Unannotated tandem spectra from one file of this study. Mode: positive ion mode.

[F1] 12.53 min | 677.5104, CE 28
++++ [above 60% of base peak]:
677.5100

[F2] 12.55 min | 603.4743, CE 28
++++ [above 60% of base peak]:
603.4717
+++ [25-60%]:
602.5187

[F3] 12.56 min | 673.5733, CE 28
++++ [above 60% of base peak]:
673.5699; 673.4723
+++ [25-60%]:
672.4621

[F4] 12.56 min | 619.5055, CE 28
++++ [above 60% of base peak]:
619.5040
+ [below 5%]:
68.8351

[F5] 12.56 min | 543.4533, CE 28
++++ [above 60% of base peak]:
122.9243
+++ [25-60%]:
290.8459

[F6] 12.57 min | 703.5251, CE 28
++++ [above 60% of base peak]:
703.5211

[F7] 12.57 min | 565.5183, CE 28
++++ [above 60% of base peak]:
265.2526; 283.2633

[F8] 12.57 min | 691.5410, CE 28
++++ [above 60% of base peak]:
691.5441
+++ [25-60%]:
463.3535
++ [5-25%]:
97.4332

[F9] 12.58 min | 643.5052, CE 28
++++ [above 60% of base peak]:
643.5032

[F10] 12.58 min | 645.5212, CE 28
++++ [above 60% of base peak]:
645.5198

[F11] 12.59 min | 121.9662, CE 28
++++ [above 60% of base peak]:
120.0808

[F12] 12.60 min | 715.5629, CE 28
++++ [above 60% of base peak]:
715.5626

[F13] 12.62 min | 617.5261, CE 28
++++ [above 60% of base peak]:
617.5249
+ [below 5%]:
68.6152

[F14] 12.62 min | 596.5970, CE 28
++++ [above 60% of base peak]:
299.2571

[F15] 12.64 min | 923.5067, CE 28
++++ [above 60% of base peak]:
923.4966
++ [5-25%]:
645.2095

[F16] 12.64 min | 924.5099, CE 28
++++ [above 60% of base peak]:
924.4999
++ [5-25%]:
645.2107

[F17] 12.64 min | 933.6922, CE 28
++++ [above 60% of base peak]:
933.6910

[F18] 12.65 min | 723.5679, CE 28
++++ [above 60% of base peak]:
723.5668

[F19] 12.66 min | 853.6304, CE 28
++++ [above 60% of base peak]:
853.6288

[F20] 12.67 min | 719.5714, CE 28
++++ [above 60% of base peak]:
719.5729
++ [5-25%]:
463.3538

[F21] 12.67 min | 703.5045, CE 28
++++ [above 60% of base peak]:
703.5048
+ [below 5%]:
78.1687

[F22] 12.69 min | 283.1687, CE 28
++++ [above 60% of base peak]:
283.1687

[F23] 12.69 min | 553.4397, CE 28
++++ [above 60% of base peak]:
553.4379; 95.0854

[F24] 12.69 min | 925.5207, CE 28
++++ [above 60% of base peak]:
925.5196
++ [5-25%]:
647.2256

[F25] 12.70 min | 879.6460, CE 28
++++ [above 60% of base peak]:
879.6448

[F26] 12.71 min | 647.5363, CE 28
++++ [above 60% of base peak]:
647.5359

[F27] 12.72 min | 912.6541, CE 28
++++ [above 60% of base peak]:
912.6567; 101.5210

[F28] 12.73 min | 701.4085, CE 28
++++ [above 60% of base peak]:
701.4080

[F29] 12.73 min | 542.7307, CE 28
++++ [above 60% of base peak]:
122.9244
+++ [25-60%]:
206.8854; 290.8463

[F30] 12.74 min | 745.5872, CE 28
++++ [above 60% of base peak]:
745.5874
